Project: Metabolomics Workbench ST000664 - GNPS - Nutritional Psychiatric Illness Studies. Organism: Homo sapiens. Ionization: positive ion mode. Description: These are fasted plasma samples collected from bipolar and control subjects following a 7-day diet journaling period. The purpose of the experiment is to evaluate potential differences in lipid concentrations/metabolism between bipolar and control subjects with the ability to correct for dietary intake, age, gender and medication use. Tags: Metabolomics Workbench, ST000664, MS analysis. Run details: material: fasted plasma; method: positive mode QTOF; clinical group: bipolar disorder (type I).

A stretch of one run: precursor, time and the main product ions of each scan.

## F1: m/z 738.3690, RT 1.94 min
485.2654  203; 488.1524  31; 488.1693  24; 544.2072  22; 544.3361  999; 544.4138  37; 738.3746  62

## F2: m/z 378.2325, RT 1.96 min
256.9620  38; 257.9669  36; 279.0919  113; 319.1948  999; 320.1989  67; 337.2044  90; 378.2310  177

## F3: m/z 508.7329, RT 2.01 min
59.0622  99; 100.1103  64; 184.0726  262; 195.0422  270; 249.1830  981; 249.2057  407; 251.1939  204; 251.2077  510; 367.2927  494; 379.1836  376; 391.3227  382; 435.1478  403; 435.1670  269; 435.2391  134; 473.3726  280; 491.2903  999; 491.3685  285

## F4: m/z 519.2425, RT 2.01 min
59.0622  26; 195.0367  116; 196.9562  35; 217.0150  398; 239.0010  717; 314.2776  29; 325.2114  999; 401.1947  125; 459.2411  89; 460.2510  219; 460.2633  80; 461.2622  54; 519.2458  804

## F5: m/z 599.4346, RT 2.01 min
59.0624  54; 319.1955  999; 337.2068  104; 364.1996  25; 435.1699  22; 470.2261  53; 479.1691  67; 510.3421  24; 512.3482  36

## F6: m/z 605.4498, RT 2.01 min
195.0381  29; 217.0189  411; 325.2130  999; 325.2484  49; 411.0438  324; 485.3118  31; 569.2859  27

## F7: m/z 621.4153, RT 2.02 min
59.0649  9; 89.0569  8; 100.1145  7; 104.1054  9; 184.0733  40; 185.0763  12; 185.0974  12; 217.0150  6; 319.1980  23; 341.1816  135; 385.2773  17; 427.0068  43; 466.1727  28; 466.1919  19; 504.3724  15; 517.1737  10; 522.3586  167; 529.3721  15; 547.2980  20; 561.1716  23; 561.3740  26; 561.4034  26; 563.2341  10; 563.4269  62; 586.4096  5; 603.4264  21; 604.4520  21; 621.4158  999

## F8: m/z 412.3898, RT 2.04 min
59.0619  754; 83.0888  30; 88.0751  41; 100.1120  345; 148.8873  40; 149.0251  40; 149.1009  40; 217.0166  818; 217.0405  48; 218.0221  999; 232.9845  551; 250.9929  173; 293.0024  384; 293.0183  93; 293.1802  56; 352.0352  61; 352.0471  61; 377.2760  64; 395.2641  87; 412.3892  991

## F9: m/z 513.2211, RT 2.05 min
104.1084  80; 105.1148  42; 184.0724  273; 185.0777  190; 186.0762  141; 187.0800  31; 232.9771  46; 232.9935  22; 250.9782  39; 319.1913  43; 328.2919  22; 392.9890  41; 432.3987  68; 457.1478  999; 478.3948  27; 492.3254  82; 495.3385  71; 495.3618  76; 513.2144  845

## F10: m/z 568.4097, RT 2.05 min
104.1069  30; 184.0729  164; 492.3438  62; 510.3551  999; 568.4086  107

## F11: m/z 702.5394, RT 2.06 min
89.0590  13; 104.1072  36; 133.0884  21; 177.1144  18; 184.0729  140; 195.0344  19; 315.2860  16; 353.2212  17; 503.2991  40; 508.3803  126; 508.4033  20; 510.3601  73; 532.3165  41; 534.3305  31; 603.3925  33; 643.3657  45; 685.4987  140; 702.5367  999

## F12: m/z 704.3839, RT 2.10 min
184.0721  101; 492.3409  46; 510.3525  999; 704.3857  150

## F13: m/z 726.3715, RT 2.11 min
237.0807  45; 473.2696  129; 510.3562  24; 532.3353  999; 561.1107  56

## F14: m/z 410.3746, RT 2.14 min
57.0731  16; 59.0628  447; 71.0882  24; 113.1334  49; 115.0766  24; 121.0263  22; 149.0234  588; 167.0318  69; 195.0368  13; 217.0221  13; 261.1380  13; 261.1513  20; 279.1567  42; 335.2813  20; 352.3169  23; 369.2067  29; 375.2411  32; 375.2625  28; 393.2276  211; 393.2676  35; 393.3166  53; 393.3301  31; 410.3739  999

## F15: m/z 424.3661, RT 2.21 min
59.0660  21; 89.0607  216; 100.1100  99; 133.0856  320; 149.0231  382; 150.0336  44; 151.1004  93; 153.0064  89; 167.0300  82; 177.1042  40; 195.0350  88; 209.1622  39; 230.2556  69; 239.1486  999; 259.9739  44; 279.1559  30; 282.1788  46; 325.2779  49; 347.0178  67; 364.1985  34; 389.2656  116; 389.2807  149; 389.3349  36; 406.2426  36; 406.3279  36; 407.2388  73; 407.2645  115; 407.2901  91; 407.3279  331; 407.3457  435; 424.3629  897

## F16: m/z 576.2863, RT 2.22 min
88.0767  158; 244.9950  12; 321.0273  32; 377.0897  95; 433.1541  344; 489.2011  11; 489.2287  19; 516.1265  7; 520.2211  15; 558.4683  10; 574.4525  8; 576.2851  999

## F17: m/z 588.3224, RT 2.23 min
83.0865  15; 100.1129  165; 244.9981  12; 321.0313  12; 377.0916  48; 433.1516  407; 489.2144  13; 532.2586  14; 588.3202  999

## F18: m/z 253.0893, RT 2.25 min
59.0629  390; 88.9366  27; 114.9520  21; 116.9683  685; 134.9774  60; 152.9858  27; 195.0359  999; 253.0875  69

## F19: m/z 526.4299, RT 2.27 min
86.0983  20; 124.9982  57; 133.0890  22; 184.0721  999; 185.0752  433; 186.0772  274; 327.2011  124; 508.3612  100; 509.3960  52; 524.6925  42

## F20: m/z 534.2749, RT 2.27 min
104.1063  25; 129.0040  55; 244.9995  113; 340.1742  89; 377.0777  187; 377.0964  280; 414.1632  49; 433.1501  999; 471.3913  130; 534.2686  841

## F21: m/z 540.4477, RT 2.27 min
89.0624  100; 123.1349  22; 133.0878  138; 149.1360  12; 177.1119  27; 217.1514  30; 221.1440  15; 263.2530  33; 283.1539  26; 327.1999  467; 346.3201  28; 361.3089  19; 375.3059  20; 375.3209  49; 387.3241  40; 459.4176  108; 469.3963  102; 477.4117  44; 487.4008  78; 487.4166  172; 487.4474  33; 505.4153  515; 522.3220  35; 523.4319  440; 540.4552  999

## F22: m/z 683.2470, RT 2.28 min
116.9680  55; 134.9819  18; 195.0363  613; 232.9825  28; 294.9925  13; 324.9048  81; 342.9219  19; 427.0114  551; 445.0208  101; 489.3494  24; 554.8331  24; 563.3282  18; 622.3423  19; 623.2939  16; 623.3068  14; 623.3431  65; 623.4212  71; 623.4854  13; 683.2496  999

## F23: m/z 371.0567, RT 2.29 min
59.0623  332; 80.9517  20; 88.9357  21; 111.0439  39; 116.9692  417; 134.9729  57; 147.0661  27; 159.0071  62; 162.1422  28; 168.8587  39; 195.0358  979; 232.9805  147; 267.0128  24; 268.2653  245; 268.9502  73; 293.0100  101; 293.0243  25; 295.1987  51; 310.3038  26; 310.9906  122; 311.0036  135; 311.1571  91; 313.1660  131; 315.7898  53; 328.9997  72; 329.0194  125; 336.3413  54; 354.2130  144; 371.0579  999

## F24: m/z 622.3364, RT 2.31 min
104.1082  29; 162.9447  25; 184.0742  92; 236.9819  6; 296.0589  9; 323.2247  6; 428.0048  7; 428.0334  5; 428.3391  12; 428.3766  47; 443.2287  7; 447.2195  32; 458.3091  6; 459.2155  52; 503.2424  23; 503.2800  6; 506.2885  70; 506.3309  10; 524.3062  6; 545.4034  6; 546.3441  14; 562.2617  7; 562.3181  111; 562.3506  15; 562.3863  8; 562.4045  5; 569.4263  8; 587.4709  57; 605.4524  12; 605.4769  8; 605.4912  14; 620.4481  7; 622.3387  999

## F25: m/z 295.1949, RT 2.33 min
56.9659  9; 59.0618  8; 71.9537  9; 72.9618  6; 116.9680  92; 117.9722  11; 134.9792  11; 195.0372  127; 195.0672  8; 196.0376  19; 196.0626  6; 197.0821  9; 199.0484  7; 237.0851  106; 277.2170  8; 295.1936  999

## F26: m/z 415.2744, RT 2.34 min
295.1950  999; 296.1984  25; 313.2065  170; 355.2178  237

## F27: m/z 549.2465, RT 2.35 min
232.9818  396; 250.9867  43; 292.9927  30; 293.0081  29; 293.0283  29; 295.2053  21; 341.3185  26; 355.2915  23; 489.2231  999; 489.3050  28; 489.3344  38; 490.2771  35; 507.2426  41; 549.2477  95

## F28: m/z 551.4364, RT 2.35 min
59.0619  35; 184.0710  100; 232.9812  29; 295.1947  999; 313.2019  147; 431.1807  32; 471.3448  24; 491.2148  153; 491.2995  37; 509.2349  35; 551.4364  897

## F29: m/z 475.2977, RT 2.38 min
295.1934  999; 313.2053  188; 355.2154  446; 373.2311  24; 415.2357  51; 415.2684  69; 475.2958  29

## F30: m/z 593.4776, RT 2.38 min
59.0664  45; 195.0324  115; 265.2173  51; 279.2280  64; 279.2457  29; 280.2381  62; 390.3298  50; 399.2358  54; 399.2820  31; 399.3039  45; 403.3553  31; 444.3499  33; 453.1801  25; 453.1930  50; 462.3453  50; 473.2282  38; 473.2575  101; 474.2414  63; 489.2124  26; 489.2367  60; 515.3339  53; 521.4249  44; 522.4131  27; 522.4313  62; 533.2819  27; 533.3245  36; 535.3728  54; 539.4365  63; 540.4300  36; 540.4521  41; 552.4536  68; 557.4498  147; 558.4580  483; 575.4636  207; 576.4629  433; 593.4713  999

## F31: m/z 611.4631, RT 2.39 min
104.1062  22; 184.0730  60; 279.2323  111; 280.2318  115; 295.1966  151; 404.3587  125; 417.1967  61; 490.2223  28; 506.3517  26; 506.3695  24; 524.3708  999; 530.4973  24; 540.4472  23; 551.4319  126; 558.4571  216; 576.4702  542; 594.4780  410; 611.4680  182

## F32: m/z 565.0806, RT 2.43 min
116.9683  36; 195.0362  271; 268.9515  39; 310.9956  50; 329.0076  124; 353.0478  43; 371.0554  999; 505.2509  22; 506.2644  31; 548.4321  24

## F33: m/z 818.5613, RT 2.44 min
104.1084  16; 184.0765  16; 195.0626  5; 447.2365  13; 459.2334  17; 472.0591  10; 487.2834  12; 503.2572  6; 506.3028  36; 524.3695  125; 525.3842  11; 546.3486  116; 547.3672  18; 562.3209  61; 562.3474  8; 564.3422  10; 702.3425  7; 756.3500  164; 758.3273  38; 758.3553  31; 758.4060  20; 760.4933  14; 760.5348  18; 760.5870  40; 787.5687  8; 801.5661  13; 818.5596  999

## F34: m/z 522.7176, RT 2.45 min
104.1077  163; 124.9978  92; 184.0739  999; 184.8517  64; 258.1098  151; 328.3259  106; 341.3215  209; 397.0220  70; 468.3840  51; 504.3252  79; 504.3466  418; 504.4155  105

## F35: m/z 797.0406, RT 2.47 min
104.1068  38; 184.0745  52; 487.2851  237; 506.3617  72; 515.2337  39; 524.3705  801; 525.3668  23; 525.3881  20; 546.3517  999; 547.3591  46; 627.4794  29; 797.0361  195

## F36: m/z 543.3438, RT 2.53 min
86.0977  9; 104.1078  80; 162.9453  19; 163.0144  6; 184.0732  13; 217.0195  6; 236.9802  6; 240.0964  15; 260.9274  5; 321.2120  9; 323.2275  9; 341.3036  33; 346.0171  7; 379.2559  8; 395.1798  9; 443.2351  6; 447.2224  16; 447.2905  8; 459.2177  37; 472.4206  10; 477.2276  9; 483.1974  21; 483.3498  5; 490.4320  12; 503.2328  9; 503.2600  7; 506.2902  22; 506.3585  121; 508.4468  8; 513.8057  49; 541.5979  11; 543.3445  999

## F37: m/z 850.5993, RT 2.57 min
104.1074  53; 184.0773  21; 195.0359  23; 465.2350  262; 487.2680  104; 487.2879  77; 546.3514  999; 568.1755  85; 568.3454  62; 577.4863  60; 577.5340  39; 656.3983  29; 656.4280  104; 656.5541  21; 667.4497  117; 730.4184  82; 790.5090  29; 791.4412  37; 832.5762  23; 833.5376  23

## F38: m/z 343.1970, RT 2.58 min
59.0636  29; 59.0677  88; 61.0456  60; 88.0855  72; 105.0322  59; 105.0835  79; 195.0370  161; 196.0346  80; 217.0189  113; 239.0013  645; 240.2324  267; 302.1460  100; 326.3127  433; 343.1994  999

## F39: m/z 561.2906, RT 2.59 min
59.0634  92; 116.9732  8; 195.0262  21; 246.2290  12; 263.1576  12; 278.2432  13; 282.2549  12; 321.2087  46; 367.2119  15; 441.1508  65; 441.1771  33; 479.1780  11; 479.1996  52; 501.1485  13; 501.2025  52; 501.2499  26; 501.2851  65; 501.3476  13; 502.2628  21; 525.4803  13; 543.5151  22; 544.4879  13; 561.2842  999

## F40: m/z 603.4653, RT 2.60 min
321.2090  999; 339.2209  114; 543.2453  48; 603.4633  638
